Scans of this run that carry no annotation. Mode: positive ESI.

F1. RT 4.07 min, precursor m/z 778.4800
89.0602 12
115.0755 4
125.0971 4
133.0836 3
137.0464 3
175.0446 3
177.1123 10
178.1130 3
185.1331 4
215.1265 91
216.1324 12
217.1347 5
219.1271 3
255.1697 3
259.1561 22
303.1787 8
305.1990 4
314.0523 3
479.2714 4
661.4045 3
679.4291 4
737.2797 3
761.4631 8
762.4537 3
775.3486 3
776.3076 3
776.5095 3
778.4838 100

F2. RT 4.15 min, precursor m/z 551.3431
87.0467 4
89.0601 4
109.0977 6
116.0590 4
133.0857 8
135.1121 5
146.0888 5
155.1085 5
157.0865 7
166.1025 4
177.1118 4
188.1001 4
198.8733 5
199.1337 100
200.1323 8
203.1418 5
210.1201 5
228.1588 4
289.1984 4
299.1754 7
300.1851 8
415.2122 4
493.1742 4
503.3050 4
519.7886 4
547.3165 5
548.3128 27
549.3182 12

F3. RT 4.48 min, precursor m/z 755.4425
133.0843 5
140.0686 3
142.9488 4
143.1069 14
150.8973 3
162.9051 3
169.1051 3
171.1392 3
193.0518 3
196.9203 3
231.1155 3
328.2081 3
329.1803 3
373.1386 3
377.2110 3
385.0926 4
399.1212 3
429.1207 6
429.2523 3
448.0907 3
519.2297 3
625.3687 3
704.8232 3
719.0151 3
727.5613 4
751.5140 5
753.4846 3
755.4404 100

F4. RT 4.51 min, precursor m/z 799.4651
123.0122 11
129.0731 11
133.0863 13
139.1097 8
173.1347 21
194.1065 11
204.0752 9
240.1266 8
253.1968 9
293.1920 11
429.1152 10
451.2056 9
474.1543 10
475.2239 9
529.2559 10
548.2681 13
659.9173 11
667.2482 11
697.2969 14
699.2581 9
699.3120 9
705.9611 9
781.3457 12
795.3909 18
795.5042 10
795.5422 11
797.4890 13
799.4691 100

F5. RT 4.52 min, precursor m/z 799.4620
142.9393 8
142.9957 11
143.1086 8
156.9091 8
183.0288 8
217.1451 6
228.1331 6
297.1103 6
339.1912 6
383.2072 7
385.0928 8
386.0935 11
399.7643 10
429.0913 6
429.1135 10
439.2136 7
473.1362 8
517.1623 6
527.7373 7
589.8421 8
662.3640 7
688.3342 8
747.0327 6
787.1952 7
795.5204 9
796.4439 7
797.4169 11
799.4676 100

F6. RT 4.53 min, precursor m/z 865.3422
145.1023 5
184.9485 5
237.0788 10
251.2368 6
274.1620 6
281.1072 8
343.9924 5
379.1676 6
407.2816 5
430.1168 6
439.1856 8
439.2361 5
482.9609 7
506.1996 6
538.4338 8
639.9132 5
641.1329 6
674.3959 6
687.2291 5
696.7588 9
726.3086 5
735.7985 6
770.2713 6
804.1981 9
861.3985 10
863.4084 6
863.4675 8
865.3456 100

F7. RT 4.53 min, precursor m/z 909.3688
133.0833 9
149.0211 6
193.0495 12
209.1300 6
301.1758 6
303.1299 6
387.2022 6
428.2376 7
429.1069 7
430.1245 9
434.2071 6
443.2191 7
449.2520 7
473.1442 10
474.1519 6
519.1682 6
533.1310 7
549.2330 6
563.2027 6
647.3788 6
671.2679 7
712.3326 7
733.7458 8
819.3690 7
905.5438 6
906.4119 7
907.4070 8
909.3779 100

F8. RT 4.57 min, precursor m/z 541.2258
89.0594 11
95.0853 8
109.0676 6
113.0580 7
130.9656 7
138.0950 6
145.1022 7
147.0815 6
155.0828 7
175.1041 7
177.1121 9
221.1441 9
241.1246 17
242.1320 7
301.0098 7
301.1396 8
322.2184 8
359.1253 8
362.1602 9
421.1896 12
423.2726 7
439.1932 8
492.2952 7
501.2848 7
524.7995 6
538.6151 7
539.2037 10
541.2292 100

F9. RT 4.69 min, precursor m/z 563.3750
89.0569 5
117.0906 4
124.0792 5
139.1142 4
146.0732 4
155.0717 4
163.1080 6
166.0911 5
167.1205 4
199.1574 8
221.1316 5
254.1527 7
263.1667 5
278.0969 5
307.1700 6
317.1753 4
357.7308 7
363.7052 6
383.1788 6
460.2561 5
503.3170 7
504.2276 4
532.7958 5
540.3300 5
552.3370 4
556.3017 6
561.3204 21
563.3809 100

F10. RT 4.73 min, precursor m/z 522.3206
89.0627 38
109.1003 39
121.1020 100
134.0816 34
145.1037 54
152.0932 40
171.0140 44
171.1388 41
175.0820 44
177.1188 74
177.9734 41
204.1448 37
209.0004 37
221.1456 57
241.1889 41
245.1580 34
247.1780 50
263.1369 37
263.1649 91
276.1541 37
319.1223 48
323.1947 62
382.1403 38
382.2376 38
383.2116 85
401.1631 51
403.2083 40
465.2106 71

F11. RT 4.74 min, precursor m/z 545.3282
80.0551 9
89.0616 6
110.9844 8
133.0852 11
133.9755 8
134.1030 9
145.0858 9
159.1201 6
175.1267 12
180.9102 9
185.1377 7
188.1016 9
199.1025 6
209.1213 6
238.0221 6
243.1944 13
245.1584 11
276.1604 7
313.1646 8
407.2437 7
408.2727 9
422.2346 17
475.1922 6
542.2637 15
543.1364 9
543.2706 6
543.3238 7
545.3304 100

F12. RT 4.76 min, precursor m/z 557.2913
89.0628 8
115.0777 8
117.0902 8
131.0698 12
163.0452 6
175.1290 14
193.1207 8
215.1238 9
225.1859 6
233.1748 5
236.1059 6
283.2060 7
312.7473 6
342.1557 8
351.8657 6
355.0538 8
379.7746 6
381.0683 7
407.1441 6
495.2259 9
499.2909 5
503.3363 8
535.0574 8
541.3922 6
543.3964 6
555.2422 20
555.2949 17
557.2913 100

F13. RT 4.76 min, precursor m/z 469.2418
95.0884 14
101.0581 9
109.0970 9
113.0624 7
119.0828 7
123.1192 7
144.0882 8
149.0152 8
162.2032 7
189.1271 9
191.0788 9
195.1011 10
203.1270 8
207.0649 9
211.0406 7
243.1769 9
263.1944 9
277.1678 8
289.1877 9
348.7397 10
350.1583 9
356.1400 14
390.1767 8
421.1709 9
443.0592 8
451.2817 7
467.2204 15
469.2443 100

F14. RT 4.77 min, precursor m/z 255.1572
87.0465 4
93.0696 4
117.0621 4
121.0625 4
121.1021 4
135.1234 3
136.0860 6
166.9998 6
171.1181 4
177.1232 5
199.0917 4
209.0933 5
219.1913 6
223.1293 5
232.2843 5
237.0226 5
239.1481 9
255.1553 100

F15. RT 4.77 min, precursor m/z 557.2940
80.0555 4
89.0600 6
95.0485 3
99.0796 4
117.0938 7
132.0682 4
133.0847 9
143.1002 4
144.1061 4
177.1053 3
209.1301 4
221.1412 6
225.1855 3
233.7897 4
244.1577 5
262.1710 4
343.1359 5
426.3095 4
449.3118 4
465.2711 4
500.2493 4
518.2852 4
541.3908 5
554.3505 5
555.2321 5
555.3407 4
555.7266 3
557.2913 100

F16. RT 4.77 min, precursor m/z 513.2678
89.0597 5
108.0892 6
130.0780 5
131.0954 11
133.0648 6
143.1080 8
145.0675 6
163.1515 5
166.0922 5
171.1407 4
177.0981 6
196.0320 5
214.9526 6
229.1479 6
235.2103 6
237.1595 7
243.1186 6
259.0125 4
337.1585 5
369.1327 6
390.8808 6
395.2425 5
401.2086 5
461.3407 5
475.0747 4
481.2752 6
498.1216 5
513.2645 100

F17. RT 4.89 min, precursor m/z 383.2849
171.1378 100
172.1409 13
365.2531 9
381.1927 3

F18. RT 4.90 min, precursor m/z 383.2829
171.1383 100
172.1418 15
365.2538 9

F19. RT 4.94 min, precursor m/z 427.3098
171.1379 100
172.1414 8
409.2795 15
410.2849 3
427.3083 3

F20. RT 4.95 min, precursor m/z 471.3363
89.0595 3
133.0858 3
171.1380 100
172.1421 10
453.3056 17
454.3099 5
471.3362 3

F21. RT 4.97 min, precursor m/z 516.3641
89.0595 4
133.0863 4
171.1378 100
172.1414 11
497.3321 19
498.3371 5
514.3583 23

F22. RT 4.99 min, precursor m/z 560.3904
89.0596 4
133.0858 5
171.1382 100
172.1416 12
177.1118 2
419.2257 2
541.3582 17
542.3622 5
558.3846 35
560.3918 2

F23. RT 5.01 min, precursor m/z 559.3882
89.0596 4
133.0857 6
171.1381 100
172.1408 10
177.1107 2
541.3579 15
542.3627 5
559.3884 11

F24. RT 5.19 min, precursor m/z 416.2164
107.0826 2
119.0854 100
120.0884 11
129.0541 3
133.0662 2
135.0803 18
281.1432 6
416.2135 3

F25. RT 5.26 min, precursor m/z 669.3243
108.0838 6
113.0593 5
155.0992 4
175.1346 4
177.1167 5
183.1098 6
251.0645 5
297.1687 4
339.1687 7
341.2526 5
355.1808 4
356.1605 4
357.1473 100
358.1480 18
359.1381 8
367.2810 6
375.1562 8
489.3435 10
533.9061 4
566.6708 5
571.3494 16
583.9687 5
591.3413 4
604.3312 5
630.7104 5
666.8646 4
667.4269 6
667.6445 4

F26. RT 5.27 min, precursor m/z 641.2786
157.1010 11
165.1663 6
173.0761 5
197.1331 5
199.1465 24
200.1520 7
256.1923 6
259.1721 7
323.2590 6
337.2088 5
341.1707 7
399.2089 13
401.2264 5
482.8965 6
489.7791 5
503.2712 5
503.2964 7
519.2580 13
521.2388 19
525.2933 5
579.2724 7
581.2483 25
581.3014 8
582.2682 10
597.0364 5
638.2839 6
639.2993 43
641.2766 100

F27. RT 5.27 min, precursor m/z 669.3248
89.0573 5
102.0717 5
121.0657 5
133.0888 5
155.1005 4
169.0971 5
177.1120 5
180.0989 5
196.0858 5
212.1573 5
254.1434 6
255.2052 6
352.6855 4
357.0749 6
357.1468 100
358.1467 27
361.8616 5
377.1561 5
380.1657 5
437.2315 5
489.3329 9
501.2904 4
506.2096 8
507.2703 5
515.3215 6
556.2607 4
665.3987 6
666.2482 5

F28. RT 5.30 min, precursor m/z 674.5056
87.0441 25
93.0713 34
107.0873 25
115.0751 20
117.0898 45
131.0712 53
143.1087 21
175.1290 20
199.1457 28
200.1118 38
286.7130 20
292.2269 31
317.7038 23
323.2394 21
357.1461 32
495.2728 50
496.2723 29
510.7864 19
533.2687 36
540.1738 21
588.8480 19
590.6921 22
613.3078 30
617.3495 20
657.4931 48
658.4820 43
672.9295 21
674.4975 100

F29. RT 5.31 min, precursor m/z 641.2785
117.0713 5
143.0827 6
171.1173 4
183.1152 4
185.1530 4
186.1576 5
199.1486 25
200.1462 4
239.1803 4
259.1739 4
323.2534 4
339.2042 3
339.2647 5
459.2617 6
519.2551 9
520.2571 4
521.2413 15
522.2523 4
568.2646 3
579.2832 10
580.2722 4
581.2645 14
582.2807 5
583.2947 3
608.3905 3
639.2992 82
639.3790 4
641.2798 100

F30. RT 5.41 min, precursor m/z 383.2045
87.0430 10
125.0949 7
147.1177 11
183.1056 7
185.1164 12
207.1067 14
208.1019 9
239.1417 10
265.1644 8
267.1886 7
278.2754 5
307.2446 9
323.1438 6
349.2651 8
365.2199 6
380.2708 6
381.2414 10
383.2061 100

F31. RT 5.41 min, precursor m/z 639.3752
81.0679 21
121.1022 25
133.0818 22
159.0115 20
161.1338 21
165.0885 29
199.1521 29
269.2196 21
295.1707 32
309.1842 37
313.1835 100
317.1762 19
327.1099 24
327.1979 56
331.1929 36
339.1906 33
345.2121 83
346.2058 21
459.2389 28
491.8070 18
519.2554 36
522.0704 18
579.2784 51
580.2816 25
581.2787 27
582.2936 24
636.3632 61
637.3737 38

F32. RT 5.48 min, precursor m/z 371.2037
83.0840 5
84.0821 6
95.0006 6
106.0709 4
133.1020 6
147.0453 4
198.9367 4
200.0448 4
251.2036 9
257.1829 3
325.2252 4
328.2065 4
329.1868 3
346.2144 10
348.0003 4
355.2414 6
356.9563 4
369.2237 9
371.2038 100

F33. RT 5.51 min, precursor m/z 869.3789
126.0915 11
135.1244 12
159.0171 11
171.1425 10
175.0957 13
193.1036 10
201.1323 11
213.1211 13
221.1426 13
223.1435 9
234.1431 14
291.1782 10
307.2071 22
314.0462 10
384.2347 11
509.2490 13
616.2178 11
626.2975 9
664.7670 13
686.3669 9
689.3039 10
749.3033 15
751.3406 14
809.3613 16
810.3479 20
811.3605 15
865.4837 13
869.3829 100

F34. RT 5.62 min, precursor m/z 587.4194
89.0597 4
133.0866 6
177.1127 2
199.1694 100
200.1730 14
569.3895 20
570.3959 6
587.4182 15

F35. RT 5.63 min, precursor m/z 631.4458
89.0592 5
133.0855 7
177.1123 2
199.1691 100
200.1730 13
613.4155 11
614.4207 4
631.4449 14

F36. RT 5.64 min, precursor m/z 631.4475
89.0593 6
133.0858 6
199.1695 100
200.1728 13
613.4169 12
614.4182 3
631.4465 13

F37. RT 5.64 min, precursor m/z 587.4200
89.0600 6
133.0859 4
199.1693 100
200.1730 13
569.3884 14
570.3931 5
587.4207 12

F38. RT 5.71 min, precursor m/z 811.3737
89.0594 10
133.0855 20
135.1185 10
144.0743 7
159.0817 8
168.1078 10
171.1139 8
177.1119 12
181.1001 13
303.1296 8
372.1724 8
430.2654 7
515.9282 9
571.2891 9
629.3398 7
631.3221 12
632.3049 11
639.3158 9
693.3007 14
731.3563 9
751.3550 16
752.3601 18
753.3640 11
807.4767 11
808.4662 8
809.3839 8
809.4616 10
811.3769 100

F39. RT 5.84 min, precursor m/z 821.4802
89.0628 4
120.9726 5
144.0772 4
168.0941 4
171.0956 4
171.1340 10
172.1385 8
199.1628 4
215.1309 4
259.1493 6
260.1520 4
278.2158 4
281.2489 6
289.1509 4
300.2077 4
399.2467 5
546.3024 4
652.8997 5
657.3412 7
739.7350 4
759.3769 5
772.4084 5
810.4321 4
817.5070 9
818.5421 4
818.9996 7
819.5113 4
821.4867 100

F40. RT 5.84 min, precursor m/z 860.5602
127.1087 18
171.1377 100
172.1434 16
183.1167 13
194.1411 18
196.1269 15
197.1242 16
199.1405 14
209.1177 20
210.1177 12
215.1297 62
224.1020 15
245.1975 11
285.1710 11
313.2812 11
371.1717 13
444.1874 13
481.4989 12
498.8077 11
511.2995 11
518.2648 15
647.9913 17
672.9091 11
721.3960 12
773.3580 13
781.5137 15
856.1055 13
860.5555 84

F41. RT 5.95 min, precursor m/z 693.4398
177.1084 5
201.1626 6
207.7912 4
215.1237 4
233.1901 5
255.2120 7
313.2515 6
317.2623 5
335.2319 5
455.2844 6
494.3154 5
495.2995 8
507.2845 4
517.2759 8
555.3282 7
575.3186 7
577.2963 17
633.3212 5
635.3400 9
636.3402 10
637.3181 10
644.4013 5
685.9660 6
689.4457 12
690.4507 19
691.4637 11
691.9271 4
693.4394 100

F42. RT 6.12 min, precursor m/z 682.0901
87.0432 20
89.0581 72
102.0671 22
133.0855 100
144.0773 43
155.0984 16
166.0913 35
177.1128 77
199.1266 34
221.1393 34
232.1307 25
247.2036 36
254.1425 27
265.1660 38
291.2278 17
355.2225 15
363.1794 16
407.2054 27
451.2365 17
674.4260 25
674.7690 15
676.7474 19
678.4237 29
678.9495 24
679.4288 60
680.0933 40
680.4250 66
682.0838 97

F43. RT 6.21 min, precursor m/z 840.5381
89.0592 2
133.0858 2
227.2001 4
228.2060 2
639.3600 3
836.5848 2
837.5048 11
838.0040 8
838.5070 4
839.0110 2
840.5388 100

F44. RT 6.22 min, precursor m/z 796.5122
89.0600 2
133.0866 2
227.2002 3
228.2043 2
595.3292 3
792.5593 2
793.4776 5
793.9779 4
794.4794 2
796.5121 100

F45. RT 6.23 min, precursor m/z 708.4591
89.0595 2
133.0858 3
177.1118 2
221.1393 2
507.2786 3
705.4250 3
705.9291 3
706.4307 2
708.4594 100

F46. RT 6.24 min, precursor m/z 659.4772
89.0597 7
133.0858 8
177.1125 4
227.2010 100
228.2045 15
463.2523 2
641.4482 9
642.4514 3
659.4778 14

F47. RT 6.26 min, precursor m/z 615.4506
89.0595 5
133.0858 6
177.1120 2
227.2007 100
228.2045 15
597.4222 11
598.4241 4
615.4507 13

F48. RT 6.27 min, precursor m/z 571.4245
89.0595 5
133.0859 4
177.1125 2
227.2008 100
228.2043 16
553.3954 11
554.3990 5
571.4241 8

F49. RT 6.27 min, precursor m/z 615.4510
89.0599 4
133.0860 5
177.1116 3
227.2007 100
228.2041 16
597.4212 15
598.4250 6
615.4504 17

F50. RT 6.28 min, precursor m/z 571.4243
89.0596 4
133.0860 4
177.1121 2
227.2009 100
228.2046 15
553.3955 13
554.3987 5
571.4234 8

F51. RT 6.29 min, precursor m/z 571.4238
89.0596 4
133.0864 4
227.2005 100
228.2041 15
553.3948 13
554.3972 5
571.4239 9

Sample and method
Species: Homo sapiens
MS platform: maXis
Study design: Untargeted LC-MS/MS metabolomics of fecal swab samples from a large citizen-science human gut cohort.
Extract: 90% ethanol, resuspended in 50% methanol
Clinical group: unhealthy (not otherwise specified)
Material: feces
Dataset: AmericanGut3K dataset
MassIVE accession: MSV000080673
